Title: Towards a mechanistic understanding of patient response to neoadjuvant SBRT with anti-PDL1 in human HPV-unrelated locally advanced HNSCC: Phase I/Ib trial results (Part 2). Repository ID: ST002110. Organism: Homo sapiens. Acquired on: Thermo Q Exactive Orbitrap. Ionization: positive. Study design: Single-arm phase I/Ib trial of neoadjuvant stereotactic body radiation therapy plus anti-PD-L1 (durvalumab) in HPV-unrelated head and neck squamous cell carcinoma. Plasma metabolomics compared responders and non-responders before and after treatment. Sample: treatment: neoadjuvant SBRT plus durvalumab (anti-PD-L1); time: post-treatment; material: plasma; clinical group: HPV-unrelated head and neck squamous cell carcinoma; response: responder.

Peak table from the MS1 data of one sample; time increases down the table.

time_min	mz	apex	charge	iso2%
1.27	187.008	2.4e4	-	-
1.27	153.033	2.3e4	-	-
1.27	100.087	4.6e4	-	-
1.27	116.082	2.3e4	-	-
1.27	111.044	2.0e4	-	-
1.27	227.200	2.0e4	-	-
1.28	109.515	8.0e4	-	-
1.28	99.014	5.3e4	-	-
1.28	145.035	4.1e4	-	-
1.28	77.999	2.7e4	-	-
1.28	200.012	2.2e4	-	-
1.29	141.959	4.1e5	-	-
1.29	123.040	1.2e5	-	-
1.29	88.039	1.0e5	-	-
1.29	97.514	5.9e4	-	-
1.29	347.012	4.2e4	-	-
1.29	127.075	4.1e4	-	-
1.29	208.039	3.5e4	-	-
1.29	125.060	2.7e4	-	-
1.29	169.997	2.4e4	-	-
1.29	158.972	2.2e4	-	-
1.29	354.041	2.0e4	-	-
1.29	139.963	2.0e4	-	-
1.29	156.997	1.9e4	-	-
1.29	84.960	1.8e4	-	-
1.29	120.024	2.0e5	-	-
1.29	148.018	1.2e5	-	-
1.29	161.969	1.0e5	-	-
1.29	111.968	4.5e4	-	-
1.29	135.970	3.5e4	-	-
1.29	170.961	3.0e4	-	-
1.29	303.920	2.7e4	-	-
1.29	97.040	2.4e4	-	-
1.29	85.028	2.2e4	-	-
1.29	96.961	1.9e4	-	-
1.30	134.972	1.9e5	-	-
1.30	99.055	5.9e4	-	-
1.30	100.039	5.5e4	-	-
1.30	205.045	3.1e4	-	-
1.30	828.785	2.2e4	-	-
1.30	130.982	1.8e4	-	-
1.30	163.965	4.6e4	-	-
1.30	185.153	2.4e4	-	-
1.30	114.964	2.0e4	-	-
1.30	187.984	1.9e4	-	-
1.32	156.077	1.8e4	-	-
1.33	201.972	2.8e4	-	-
1.34	384.965	3.7e4	-	-
1.34	133.975	6.9e4	-	-
1.34	577.927	2.7e4	-	-
1.34	351.012	1.9e4	-	-
1.35	138.986	1.8e5	-	-
1.35	159.969	1.6e5	-	-
1.35	192.976	1.3e5	1	63
1.35	132.957	9.1e4	-	-
1.35	189.959	6.3e4	-	-
1.35	408.041	6.0e4	-	-
1.35	116.966	5.9e4	-	-
1.35	131.930	4.8e4	-	-
1.35	182.947	4.7e4	-	-
1.35	155.974	3.5e4	-	-
1.35	73.065	3.4e4	-	-
1.35	157.994	3.1e4	-	-
1.35	136.062	2.9e4	-	-
1.35	191.956	2.7e4	-	-
1.35	212.003	2.6e4	-	-
1.35	119.957	2.6e4	-	-
1.35	169.960	2.6e4	-	-
1.35	181.122	2.4e4	-	-
1.35	118.977	2.3e4	-	-
1.35	199.999	2.2e4	-	-
1.35	76.076	2.2e4	-	-
1.35	259.068	2.0e4	-	-
1.35	192.990	1.8e4	-	-
1.35	533.937	3.8e5	1	-
1.35	162.998	3.8e5	-	-
1.35	162.967	2.9e5	-	-
1.35	200.972	2.8e5	-	-
1.35	75.055	2.3e5	-	-
1.35	190.979	2.2e5	-	-
1.35	131.081	1.4e5	-	-
1.35	131.974	1.4e5	-	-
1.35	143.959	1.1e5	-	-
1.35	116.972	1.0e5	-	-
1.35	126.103	9.8e4	-	-
1.35	176.972	9.4e4	-	-
1.35	117.970	8.9e4	-	-
1.35	176.013	8.7e4	-	-
1.35	152.939	7.5e4	-	-
1.35	143.997	7.3e4	-	-
1.35	98.071	7.1e4	-	-
1.35	100.967	6.9e4	-	-
1.35	119.081	6.4e4	-	-
1.35	128.118	5.6e4	-	-
1.35	118.967	5.0e4	-	-
1.35	111.092	5.0e4	-	-
1.35	180.950	5.0e4	-	-
1.35	117.066	4.8e4	-	-
1.35	145.954	4.5e4	-	-
1.35	99.014	4.5e4	-	-
1.35	193.965	4.3e4	-	-
1.35	153.948	3.7e4	-	-
1.35	127.972	3.7e4	-	-
1.35	118.050	3.2e4	-	-
1.35	154.936	3.0e4	-	-
1.35	828.785	2.8e4	-	-
1.35	91.050	2.7e4	-	-
1.35	78.999	2.6e4	-	-
1.35	142.097	2.6e4	-	-
1.35	86.084	2.4e4	-	-
1.35	138.480	2.2e4	-	-
1.36	510.861	1.1e5	-	-
1.36	149.953	1.0e5	-	-
1.36	143.930	5.4e4	-	-
1.36	88.503	4.0e4	-	-
1.36	98.955	3.0e4	-	-
1.36	125.060	2.2e4	-	-
1.36	137.096	2.1e4	-	-
1.36	356.009	2.0e4	-	-
1.37	88.023	3.4e4	-	-
1.37	101.011	2.6e4	-	-
1.37	151.950	5.7e4	-	-
1.37	161.003	3.8e4	-	-
1.37	153.001	2.3e4	-	-
1.38	171.959	4.0e4	-	-
1.38	167.963	3.6e4	-	-
1.38	96.515	2.4e4	-	-
1.38	99.014	4.6e4	-	-
1.38	127.075	3.9e4	-	-
1.38	128.019	3.7e4	-	-
1.39	227.200	2.3e4	-	-
1.40	101.017	6.1e4	-	-
1.40	121.971	2.8e4	-	-
1.40	116.082	2.2e4	-	-
1.40	115.050	1.7e4	-	-
1.40	199.988	3.6e5	-	-
1.40	190.993	2.7e5	-	-
1.40	167.977	1.3e5	-	-
1.40	130.966	1.2e5	-	-
1.40	236.039	9.4e4	-	-
1.40	227.982	8.7e4	-	-
1.40	112.520	5.8e4	-	-
1.40	162.002	3.6e4	-	-
1.40	197.992	3.0e4	-	-
1.40	189.997	2.9e4	-	-
1.40	115.954	2.9e4	-	-
1.40	188.998	2.7e4	-	-
1.40	162.112	2.2e4	-	-
1.41	108.517	2.0e5	-	-
1.41	95.044	3.0e4	-	-
1.41	235.169	2.8e4	-	-
1.41	157.122	2.7e4	-	-
1.41	211.131	2.6e4	-	-
1.41	164.995	2.6e4	-	-
1.41	143.107	2.4e4	-	-
1.41	165.091	2.4e4	-	-
1.41	192.990	1.8e4	-	-
1.42	252.174	2.2e4	-	-
1.42	112.076	2.1e4	-	-
1.42	380.010	1.9e5	1	-
1.42	140.982	1.2e5	-	-
1.42	237.087	8.0e4	-	-
1.42	163.998	3.3e4	-	-
1.42	127.087	3.1e4	-	-
1.42	237.221	1.9e4	-	-
1.43	171.993	3.0e5	-	-
1.43	137.987	2.9e5	-	-
1.43	141.979	1.2e5	-	-
1.43	221.060	4.2e4	-	-
1.43	156.966	3.7e4	-	-
1.43	208.014	3.4e4	-	-
1.43	205.016	2.8e4	-	-
1.43	658.740	2.6e4	-	-
1.43	151.075	2.6e4	-	-
1.43	122.060	2.6e4	-	-
1.43	114.971	2.3e4	-	-
1.43	749.696	2.2e4	-	-
1.43	203.994	2.0e4	-	-
1.43	156.981	3.2e4	-	-
1.43	125.529	2.9e4	-	-
1.43	121.966	2.8e4	-	-
1.43	173.117	2.1e4	-	-
1.43	171.138	2.0e4	-	-
1.44	148.977	9.1e4	-	-
1.44	127.075	3.9e4	-	-
1.44	220.051	2.7e4	-	-
1.44	356.010	2.6e4	-	-
1.44	137.096	2.2e4	-	-
1.44	185.154	2.1e4	-	-
1.45	208.039	2.3e4	-	-
1.45	99.014	4.0e4	-	-
1.46	205.045	3.0e4	-	-
1.46	123.117	2.4e4	-	-
1.46	173.081	2.3e4	-	-
1.47	130.086	1.7e5	-	-
1.47	145.133	7.2e4	-	-
1.47	208.045	7.0e4	-	-
1.47	117.102	6.4e4	-	-
1.47	148.097	6.1e4	-	-
1.47	127.123	4.0e4	-	-
